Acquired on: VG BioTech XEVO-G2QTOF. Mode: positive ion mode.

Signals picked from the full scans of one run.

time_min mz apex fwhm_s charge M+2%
4.10 153.019 2.2e2 2 - -
4.10 153.013 1.1e2 2 - -
4.18 153.014 1.5e2 4 - -
4.20 287.054 3.9e3 5 1 -
4.20 153.018 1.7e2 6 - -
4.20 288.069 1.6e2 3 - -
4.21 165.019 1.7e2 4 - -
4.23 121.031 1.1e2 3 - -
4.35 133.100 2.2e2 2 - -
4.60 416.227 5.4e1 2 - -
4.60 125.059 2.8e1 3 - -
4.61 422.204 9.5e1 3 - -
4.62 590.280 1.9e3 3 1 -
4.62 123.079 7.5e1 3 - -
4.63 572.262 2.1e2 4 1 -
4.63 404.185 2.0e2 2 - -
4.64 386.175 7.8e1 2 - -
4.64 265.172 4.3e1 3 - -
4.66 590.275 4.4e2 1 - -
4.88 175.145 2.0e2 2 - -
4.89 135.117 3.4e2 3 - -
4.89 109.100 3.1e2 3 - -
4.89 137.094 4.4e1 2 - -
4.90 193.163 1.8e2 2 - -
5.23 422.200 7.8e2 4 1 16
5.23 283.169 2.4e2 5 - -
5.25 122.027 1.1e3 4 - -
5.25 171.081 1.4e2 5 - -
5.28 122.025 3.0e2 5 - -
5.43 442.305 2.4e2 2 - -
5.55 125.096 1.7e2 6 - -
5.55 107.086 7.5e1 6 - -
5.56 123.078 1.9e2 8 - -
5.82 169.085 2.5e3 7 1 -
5.82 567.226 2.3e3 4 1 -
5.82 283.169 2.7e2 7 - -
5.82 1152.457 1.6e2 4 - -
5.83 1172.464 3.0e2 3 - -
5.84 487.269 8.5e2 3 - -
5.84 1090.513 3.8e2 3 - -
5.84 451.249 3.5e2 7 - -
5.95 125.097 7.9e1 6 - -
6.05 169.082 5.2e1 5 - -
6.22 551.228 3.3e2 5 - -
6.22 125.095 7.8e1 5 - -
6.23 169.084 4.8e2 3 - -
6.25 123.086 4.1e1 3 - -
6.27 471.275 2.2e2 5 - -
6.27 551.246 9.0e1 4 - -
6.89 283.170 8.3e2 5 - -
6.89 433.238 4.5e2 5 - -
6.89 171.078 1.8e2 6 - -
6.89 170.090 9.1e1 6 - -
6.90 469.260 2.0e3 5 1 -
6.90 283.165 2.9e2 6 - -
6.90 470.250 2.2e2 7 - -
6.91 451.254 1.3e2 6 - -
6.91 266.156 1.1e2 7 - -
6.95 183.120 5.4e1 4 - -
7.47 149.022 2.3e2 2 - -
7.56 497.269 1.1e2 2 - -
8.54 184.074 1.4e2 3 - -
9.15 520.344 1.7e2 4 - -
9.16 184.072 2.0e2 1 - -
9.85 496.355 1.2e2 4 - -
11.59 766.502 1.4e2 4 - -
11.61 307.218 9.4e1 3 - -
12.09 108.905 8.2e1 9 - -
12.27 106.906 9.3e1 6 - -
12.47 147.932 2.0e2 6 - -
12.50 149.931 2.0e2 16 - -
12.59 149.936 8.4e1 8 - -
12.72 147.932 1.7e2 9 - -
13.02 141.960 9.3e1 8 - -
13.30 117.935 4.2e1 4 - -
13.33 97.966 1.2e2 5 - -
13.50 97.968 1.4e2 4 - -
13.60 97.966 1.4e2 4 - -
13.69 141.960 1.0e2 7 - -
13.72 97.969 1.5e2 4 - -
13.76 97.966 8.3e1 2 - -
13.83 97.967 2.0e2 2 - -
13.85 97.973 8.1e1 9 - -
13.90 97.965 6.1e1 4 - -
14.00 141.957 1.5e2 7 - -
14.16 141.953 4.2e1 3 - -
14.18 141.957 1.6e2 3 - -
14.22 97.968 1.1e2 3 - -
14.30 97.968 1.5e2 1 - -
14.32 141.961 9.4e1 2 - -
14.38 97.971 1.3e2 5 - -
14.41 141.961 8.7e1 4 - -
14.42 141.957 6.3e1 4 - -
14.47 100.933 3.7e1 3 - -
14.47 141.955 3.1e1 2 - -
14.56 97.966 6.2e1 6 - -
14.66 141.956 5.9e1 4 - -
14.70 97.967 1.6e2 5 - -
14.78 100.931 4.0e1 3 - -
14.80 97.971 1.6e2 3 - -
14.83 141.953 1.3e2 2 - -
